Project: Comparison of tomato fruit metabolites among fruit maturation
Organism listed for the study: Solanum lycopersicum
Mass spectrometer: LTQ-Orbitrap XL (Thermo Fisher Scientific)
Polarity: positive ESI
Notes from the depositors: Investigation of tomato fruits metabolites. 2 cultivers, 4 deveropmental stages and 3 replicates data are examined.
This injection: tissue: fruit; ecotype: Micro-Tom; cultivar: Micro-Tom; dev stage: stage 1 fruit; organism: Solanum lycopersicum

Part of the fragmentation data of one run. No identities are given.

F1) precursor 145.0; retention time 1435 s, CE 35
144.6	100

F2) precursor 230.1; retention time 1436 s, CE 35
181.8	1
193.8	1
211.8	1
213.0	1
229.7	100

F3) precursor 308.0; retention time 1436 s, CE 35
307.7	100

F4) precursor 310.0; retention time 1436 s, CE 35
155.9	1
165.8	1
196.8	1
245.9	1
260.0	1
263.7	1
264.7	1
265.9	1
274.1	1
278.9	1
282.2	1
291.8	1
292.9	1
309.6	100

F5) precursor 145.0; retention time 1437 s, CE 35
116.1	1
127.9	1
144.7	100

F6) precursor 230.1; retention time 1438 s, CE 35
194.9	2
211.7	100

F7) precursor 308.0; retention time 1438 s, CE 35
289.9	1
307.7	100

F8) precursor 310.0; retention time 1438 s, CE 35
158.9	1
169.9	1
171.8	1
179.9	1
196.0	1
221.9	1
264.8	1
267.0	1
281.7	1
282.8	1
289.9	1
291.8	1
292.8	1
309.6	100

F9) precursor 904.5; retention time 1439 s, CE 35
413.0	2
575.0	100
580.1	3
707.1	7
737.0	8
867.9	2
868.7	26

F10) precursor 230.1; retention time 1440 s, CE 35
181.8	1
211.9	1
229.7	100

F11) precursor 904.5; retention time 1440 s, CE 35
575.0	100
579.0	2
580.0	4
707.0	7
737.0	8
868.1	3
868.9	24

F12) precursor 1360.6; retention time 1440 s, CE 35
413.1	100
575.0	84
706.9	43
737.0	31
868.6	17
869.2	27
899.0	22
1001.1	8
1031.1	67
1162.3	11
1163.0	52
1192.9	25
1323.6	11
1324.8	84

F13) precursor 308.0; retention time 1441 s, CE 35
115.0	1
152.0	1
154.8	1
158.9	1
209.8	1
247.9	1
265.7	1
272.1	1
272.8	1
276.9	1
288.8	1
289.9	1
290.7	1
307.6	100

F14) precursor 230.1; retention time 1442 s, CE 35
211.8	1
229.8	100

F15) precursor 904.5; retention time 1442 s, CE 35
413.0	3
575.1	100
579.0	3
580.0	6
707.2	7
736.9	7
742.1	3
868.1	4
868.8	25

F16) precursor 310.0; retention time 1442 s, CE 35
241.9	1
251.8	1
263.8	1
268.7	1
274.8	1
281.8	1
282.8	1
284.0	1
289.8	1
291.2	1
291.8	1
292.8	1
300.7	1
309.6	100

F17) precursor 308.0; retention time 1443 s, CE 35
108.9	1
155.0	1
189.9	1
203.8	1
247.7	1
248.8	1
265.7	1
266.8	1
271.9	1
286.9	1
289.8	1
290.8	1
296.1	1
307.6	100

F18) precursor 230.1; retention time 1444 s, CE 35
193.9	24
211.7	100
212.9	11

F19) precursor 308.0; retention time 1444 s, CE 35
169.0	1
226.9	1
239.9	1
263.0	1
265.1	1
265.7	1
266.9	1
272.0	1
279.9	1
286.8	1
290.0	1
291.0	1
292.8	1
307.6	100

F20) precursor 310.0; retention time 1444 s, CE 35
291.8	1
309.7	100

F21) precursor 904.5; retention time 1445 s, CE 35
417.2	2
418.1	3
575.0	100
579.1	10
580.0	17
707.2	7
737.1	5
742.0	9
754.1	2
868.2	7
869.0	23
886.0	2

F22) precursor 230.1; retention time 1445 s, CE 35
193.9	1
211.7	1
212.9	1
229.7	100

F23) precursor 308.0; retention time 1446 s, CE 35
307.7	100

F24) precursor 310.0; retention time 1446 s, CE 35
122.9	1
163.9	1
245.9	1
252.0	1
257.8	1
273.8	1
275.1	1
281.7	1
291.7	1
292.9	1
309.6	100

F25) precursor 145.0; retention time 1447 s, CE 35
120.9	1
135.8	1
144.8	100

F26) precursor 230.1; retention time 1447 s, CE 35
181.8	17
193.9	17
211.8	100

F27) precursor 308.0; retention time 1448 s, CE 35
122.9	1
200.8	1
237.8	1
244.8	1
248.8	1
249.8	1
262.8	1
267.0	1
279.8	1
289.8	1
290.7	1
294.1	1
299.2	1
307.7	100

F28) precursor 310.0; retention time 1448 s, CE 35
108.9	1
222.0	1
231.9	1
251.1	1
263.7	1
267.7	1
268.7	1
274.3	1
281.9	1
289.7	1
291.7	1
301.0	1
309.6	100

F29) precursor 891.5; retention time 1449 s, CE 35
398.8	12
417.0	14
434.8	6
561.1	8
578.7	23
596.7	38
692.6	6
710.2	10
710.9	29
728.2	15
728.9	85
740.5	7
758.8	100
872.9	36

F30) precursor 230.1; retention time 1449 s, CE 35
211.8	2
229.7	100
